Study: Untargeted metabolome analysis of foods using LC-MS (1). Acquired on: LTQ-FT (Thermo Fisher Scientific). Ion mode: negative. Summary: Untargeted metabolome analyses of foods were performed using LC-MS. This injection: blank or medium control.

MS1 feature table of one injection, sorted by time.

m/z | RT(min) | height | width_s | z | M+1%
394.608 | 27.32 | 8.4e2 | 39 | - | -
460.374 | 27.32 | 5.9e2 | 39 | - | -
690.557 | 27.45 | 1.6e3 | 39 | - | -
613.830 | 27.45 | 1.5e3 | 15 | - | -
502.224 | 27.45 | 5.4e2 | 12 | - | -
789.203 | 27.49 | 1.1e3 | 20 | - | -
552.447 | 27.49 | 1.1e3 | 33 | - | -
1381.056 | 27.49 | 8.3e2 | 47 | - | -
424.963 | 27.49 | 8.2e2 | 39 | - | -
424.945 | 27.53 | 9.3e2 | 28 | - | -
690.511 | 27.57 | 1.0e3 | 17 | - | -
690.531 | 27.65 | 1.7e3 | 51 | - | -
789.174 | 27.65 | 1.2e3 | 51 | - | -
1381.024 | 27.65 | 8.0e2 | 20 | - | -
460.359 | 27.90 | 6.3e2 | 75 | - | -
502.211 | 27.90 | 6.1e2 | 25 | - | -
394.594 | 27.94 | 9.1e2 | 60 | - | -
502.198 | 27.94 | 6.1e2 | 59 | - | -
424.939 | 27.98 | 9.2e2 | 25 | - | -
394.588 | 27.98 | 8.9e2 | 13 | - | -
1104.832 | 28.12 | 5.9e2 | 49 | - | -
552.434 | 28.23 | 1.0e3 | 16 | - | -
1381.026 | 28.23 | 8.4e2 | 22 | - | -
460.363 | 28.23 | 6.9e2 | 24 | - | -
690.537 | 28.27 | 1.6e3 | 16 | - | -
613.812 | 28.27 | 1.6e3 | 16 | - | -
789.183 | 28.27 | 1.2e3 | 16 | - | -
394.597 | 28.27 | 7.8e2 | 19 | - | -
552.426 | 28.39 | 1.0e3 | 16 | - | -
502.206 | 28.39 | 5.3e2 | 28 | - | -
613.794 | 28.44 | 1.6e3 | 45 | - | -
690.515 | 28.49 | 1.6e3 | 30 | - | -
920.679 | 28.49 | 6.5e2 | 40 | - | -
613.766 | 28.52 | 1.0e3 | 16 | - | -
690.482 | 28.52 | 1.0e3 | 17 | - | -
613.777 | 28.52 | 6.3e2 | 20 | - | -
394.577 | 28.52 | 5.7e2 | 52 | - | -
394.582 | 28.56 | 7.9e2 | 20 | - | -
460.346 | 28.56 | 5.6e2 | 37 | - | -
552.408 | 28.61 | 1.0e3 | 56 | - | -
789.139 | 28.61 | 7.1e2 | 23 | - | -
690.538 | 28.73 | 1.5e3 | 34 | - | -
613.814 | 28.73 | 1.4e3 | 55 | - | -
789.156 | 28.78 | 1.1e3 | 32 | - | -
424.940 | 28.78 | 7.8e2 | 46 | - | -
1380.990 | 28.78 | 7.7e2 | 34 | - | -
424.951 | 29.05 | 6.6e2 | 28 | - | -
613.783 | 29.11 | 1.2e3 | 12 | - | -
690.547 | 29.29 | 1.8e3 | 20 | - | -
613.821 | 29.29 | 1.7e3 | 19 | - | -
789.193 | 29.29 | 1.2e3 | 20 | - | -
552.439 | 29.29 | 1.1e3 | 28 | - | -
424.955 | 29.29 | 9.7e2 | 16 | - | -
394.604 | 29.29 | 9.7e2 | 17 | - | -
460.352 | 29.39 | 5.8e2 | 35 | - | -
502.202 | 29.43 | 6.2e2 | 38 | - | -
690.519 | 29.48 | 1.6e3 | 38 | - | -
613.797 | 29.48 | 1.6e3 | 38 | - | -
394.585 | 29.48 | 8.8e2 | 34 | - | -
424.941 | 29.48 | 8.7e2 | 34 | - | -
552.416 | 29.56 | 1.1e3 | 125 | - | -
424.934 | 29.56 | 9.0e2 | 25 | - | -
502.193 | 29.56 | 7.6e2 | 12 | - | -
1380.996 | 29.56 | 7.4e2 | 80 | - | -
789.162 | 29.62 | 1.2e3 | 51 | - | -
690.536 | 29.74 | 1.7e3 | 23 | - | -
613.812 | 29.74 | 1.6e3 | 14 | - | -
789.182 | 29.74 | 1.2e3 | 23 | - | -
552.432 | 29.74 | 1.1e3 | 14 | - | -
394.597 | 29.74 | 9.0e2 | 40 | - | -
424.949 | 29.74 | 8.7e2 | 14 | - | -
502.212 | 29.74 | 6.1e2 | 17 | - | -
690.523 | 29.85 | 1.4e3 | 35 | - | -
502.200 | 29.90 | 6.2e2 | 43 | - | -
1266.973 | 29.95 | 1.0e3 | 653 | - | -
690.500 | 30.10 | 1.3e3 | 23 | - | -
789.143 | 30.10 | 1.0e3 | 26 | - | -
552.415 | 30.14 | 1.0e3 | 28 | - | -
1104.812 | 30.18 | 5.9e2 | 99 | - | -
613.772 | 30.22 | 1.5e3 | 16 | - | -
690.490 | 30.22 | 1.5e3 | 16 | - | -
552.396 | 30.22 | 9.6e2 | 21 | - | -
789.127 | 30.22 | 9.2e2 | 13 | - | -
394.570 | 30.22 | 7.7e2 | 17 | - | -
424.923 | 30.22 | 7.3e2 | 31 | - | -
1380.939 | 30.22 | 6.5e2 | 8 | - | -
460.330 | 30.22 | 5.6e2 | 11 | - | -
502.180 | 30.22 | 5.5e2 | 25 | - | -
394.589 | 30.32 | 8.1e2 | 59 | - | -
613.785 | 30.37 | 1.5e3 | 46 | - | -
789.146 | 30.37 | 1.1e3 | 17 | - | -
460.342 | 30.37 | 5.6e2 | 37 | - | -
690.539 | 30.50 | 1.5e3 | 29 | - | -
424.949 | 30.50 | 8.5e2 | 22 | - | -
613.816 | 30.68 | 1.5e3 | 12 | - | -
552.435 | 30.68 | 9.9e2 | 26 | - | -
394.598 | 30.68 | 8.6e2 | 49 | - | -
424.952 | 30.68 | 7.9e2 | 26 | - | -
502.216 | 30.68 | 6.1e2 | 41 | - | -
1104.818 | 30.71 | 5.5e2 | 26 | - | -
